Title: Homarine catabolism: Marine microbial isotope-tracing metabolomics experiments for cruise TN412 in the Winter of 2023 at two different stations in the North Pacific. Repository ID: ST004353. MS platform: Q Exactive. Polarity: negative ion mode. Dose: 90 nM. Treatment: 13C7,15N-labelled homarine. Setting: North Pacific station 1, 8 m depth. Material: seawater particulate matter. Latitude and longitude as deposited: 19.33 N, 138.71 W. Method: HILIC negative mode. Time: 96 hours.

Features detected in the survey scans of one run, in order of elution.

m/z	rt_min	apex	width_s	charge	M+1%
121.040	0.40	6.8e4	4	-	-
162.067	0.40	6.4e4	8	-	-
473.283	0.40	6.2e4	18	-	-
125.035	0.40	5.2e4	6	-	-
144.975	0.40	4.3e4	16	-	-
178.902	0.40	3.4e4	10	-	-
61.017	0.41	1.4e5	5	-	-
117.091	0.43	1.4e5	65	-	-
138.910	0.43	5.8e4	16	-	-
207.945	0.46	4.4e4	33	-	-
283.630	0.49	4.2e4	33	-	-
61.115	0.50	1.8e5	48	-	-
212.877	0.50	4.2e4	39	-	-
313.910	0.54	4.5e4	19	-	-
228.070	0.54	4.0e4	11	-	-
122.967	0.55	1.7e5	76	-	-
162.960	0.57	1.5e5	53	-	-
166.957	0.57	6.8e4	60	-	-
120.056	0.58	2.4e5	4	-	-
121.051	0.58	2.3e5	4	-	-
133.051	0.58	1.8e5	4	-	-
148.051	0.58	1.7e5	5	-	-
136.051	0.58	1.6e5	5	-	-
118.040	0.58	1.6e5	5	-	-
82.029	0.58	1.6e5	5	-	-
134.035	0.58	1.5e5	4	-	-
122.035	0.58	1.4e5	6	-	-
171.067	0.58	1.4e5	5	-	-
157.051	0.58	1.4e5	6	-	-
159.067	0.58	1.3e5	5	-	-
123.055	0.58	1.3e5	4	-	-
131.035	0.58	1.2e5	4	-	-
107.024	0.58	1.0e5	11	-	-
146.072	0.58	6.4e4	17	-	-
119.061	0.58	5.3e4	6	-	-
93.008	0.58	4.7e4	10	-	-
215.010	0.58	4.6e4	19	-	-
94.029	0.58	4.2e4	13	-	-
188.939	0.60	1.6e5	64	-	-
165.041	0.60	3.6e4	7	-	-
101.023	0.60	3.4e4	12	-	-
204.913	0.64	3.1e4	10	-	-
294.904	0.66	6.9e4	45	-	-
112.985	0.66	3.5e4	6	-	-
100.003	0.67	3.6e4	8	-	-
222.970	0.67	2.8e4	7	-	-
212.018	0.69	5.1e4	25	-	-
194.906	0.69	5.1e4	28	-	-
227.202	0.69	4.1e4	10	-	-
272.019	0.69	3.9e4	16	-	-
107.049	0.69	3.7e4	17	-	-
377.983	0.69	3.5e4	10	-	-
123.986	0.69	2.4e4	8	-	-
101.982	0.70	7.4e4	23	-	-
334.897	0.70	7.1e4	11	-	-
109.941	0.70	3.2e4	7	-	-
227.034	0.70	3.0e4	5	-	-
61.027	0.72	6.9e4	28	-	-
473.284	0.72	4.9e4	43	-	-
239.107	0.72	2.7e4	16	-	-
61.017	0.73	1.6e5	10	-	-
87.019	0.73	3.9e4	22	-	-
214.081	0.75	1.6e5	12	-	-
228.932	0.75	1.4e5	58	-	-
82.960	0.75	2.5e4	9	-	-
239.113	0.77	3.0e4	25	-	-
144.975	0.78	3.6e4	24	-	-
150.067	0.80	8.8e4	14	-	-
65.997	0.80	5.7e4	13	-	-
177.078	0.80	5.2e4	7	-	-
82.040	0.81	2.0e5	4	-	-
107.043	0.81	1.3e5	15	-	-
238.128	0.81	4.0e4	48	-	-
178.903	0.81	3.4e4	18	-	-
96.008	0.81	3.4e4	5	-	-
61.027	0.84	6.7e4	19	-	-
148.025	0.84	3.3e4	10	-	-
219.175	0.87	2.3e4	4	-	-
334.897	0.89	4.0e4	7	-	-
96.976	0.89	3.4e4	7	-	-
61.002	0.90	1.5e5	7	-	-
61.005	0.90	6.4e4	29	-	-
145.051	0.92	1.9e5	6	-	-
123.055	0.92	1.3e5	10	-	-
171.067	0.92	1.2e5	6	-	-
136.051	0.92	1.0e5	16	-	-
122.035	0.92	8.0e4	4	-	-
215.010	0.92	3.2e4	10	-	-
136.891	0.93	3.5e4	5	-	-
101.023	0.93	2.6e4	12	-	-
61.008	0.95	3.9e4	8	-	-
214.081	0.97	1.5e5	17	-	-
112.985	0.97	4.4e4	26	-	-
87.019	1.00	2.9e4	7	-	-
120.056	1.01	1.6e5	6	-	-
105.045	1.01	1.3e5	4	-	-
101.982	1.01	7.2e4	17	-	-
65.013	1.04	1.5e5	5	-	-
171.067	1.04	6.3e4	8	-	-
81.045	1.06	1.4e5	6	-	-
100.003	1.06	3.4e4	9	-	-
178.903	1.06	3.2e4	9	-	-
61.017	1.07	4.9e4	5	-	-
96.008	1.07	3.4e4	9	-	-
72.008	1.07	3.4e4	10	-	-
313.910	1.09	3.3e4	8	-	-
136.891	1.10	4.4e4	8	-	-
100.039	1.13	4.5e4	15	-	-
272.019	1.13	3.9e4	12	-	-
88.003	1.13	2.9e4	9	-	-
312.012	1.15	4.4e4	49	-	-
78.918	1.16	4.3e4	13	-	-
61.017	1.19	1.4e5	16	-	-
133.051	1.19	1.0e5	17	-	-
130.040	1.19	9.1e4	10	-	-
87.008	1.19	5.2e4	46	-	-
239.113	1.19	3.7e4	24	-	-
239.060	1.21	4.3e4	5	-	-
165.040	1.23	7.0e4	9	-	-
117.018	1.23	4.1e4	12	-	-
124.051	1.23	3.4e4	10	-	-
170.996	1.26	4.9e4	42	-	-
249.994	1.26	3.0e4	9	-	-
116.934	1.27	3.8e4	11	-	-
95.024	1.27	3.8e4	10	-	-
426.969	1.29	1.1e5	11	-	-
111.055	1.29	4.3e4	7	-	-
301.167	1.30	3.3e4	8	-	-
61.027	1.32	7.6e4	37	-	-
95.979	1.33	4.1e4	17	-	-
351.046	1.35	1.8e5	8	-	-
311.169	1.35	4.5e4	38	-	-
473.283	1.36	3.4e4	7	-	-
130.040	1.38	1.4e5	5	-	-
123.055	1.38	1.4e5	5	-	-
118.040	1.38	1.1e5	5	-	-
365.061	1.38	7.2e4	12	-	-
101.982	1.38	4.7e4	14	-	-
68.013	1.39	2.2e5	6	-	-
120.056	1.39	2.0e5	8	-	-
82.029	1.39	1.9e5	7	-	-
121.051	1.39	1.7e5	4	-	-
81.045	1.39	1.7e5	5	-	-
105.045	1.39	1.5e5	4	-	-
136.051	1.39	1.5e5	8	-	-
163.062	1.39	1.4e5	4	-	-
133.051	1.39	1.2e5	8	-	-
148.051	1.39	1.1e5	6	-	-
315.064	1.39	7.4e4	8	-	-
107.024	1.39	6.5e4	13	-	-
122.035	1.39	6.1e4	9	-	-
136.891	1.39	2.7e4	8	-	-
301.048	1.41	1.7e5	7	-	-
227.202	1.41	7.6e4	22	-	-
219.175	1.41	4.1e4	17	-	-
78.918	1.41	2.9e4	5	-	-
99.044	1.41	2.4e4	4	-	-
287.033	1.42	9.1e4	6	-	-
250.037	1.44	3.6e4	7	-	-
293.176	1.47	2.5e5	14	1	19
65.013	1.47	2.4e5	4	-	-
237.036	1.49	1.5e5	5	-	-
387.170	1.49	6.5e4	10	-	-
309.171	1.49	6.5e4	11	-	-
100.039	1.49	3.3e4	8	-	-
61.115	1.52	1.9e5	43	-	-
212.132	1.52	8.6e4	21	-	-
61.036	1.53	8.1e4	30	-	-
211.278	1.53	5.0e4	70	-	-
212.877	1.53	4.9e4	10	-	-
283.630	1.53	4.9e4	6	-	-
227.093	1.53	4.2e4	17	-	-
329.128	1.55	7.8e4	7	-	-
401.088	1.55	6.6e4	13	-	-
221.155	1.55	5.9e4	18	-	-
103.998	1.55	3.7e4	18	-	-
185.154	1.56	7.7e4	7	-	-
212.017	1.56	6.2e4	27	-	-
283.638	1.56	6.0e4	127	-	-
71.013	1.56	5.7e4	60	-	-
118.992	1.58	1.8e5	5	-	-
285.208	1.58	6.2e4	15	-	-
194.906	1.58	2.8e4	7	-	-
284.268	1.59	1.1e5	114	-	-
339.905	1.59	4.9e4	32	-	-
116.934	1.59	4.3e4	10	-	-
61.027	1.61	8.6e4	17	-	-
165.040	1.61	5.8e4	10	-	-
61.010	1.61	4.9e4	5	-	-
117.091	1.64	1.2e5	206	-	-
173.005	1.64	7.5e4	5	-	-
99.044	1.64	3.4e4	21	-	-
225.113	1.66	7.3e4	7	-	-
288.998	1.66	5.7e4	6	-	-
95.024	1.66	4.3e4	7	-	-
196.170	1.66	3.8e4	13	-	-
173.118	1.67	9.4e4	5	-	-
61.005	1.67	6.7e4	19	-	-
95.975	1.67	4.0e4	32	-	-
82.040	1.69	1.3e5	7	-	-
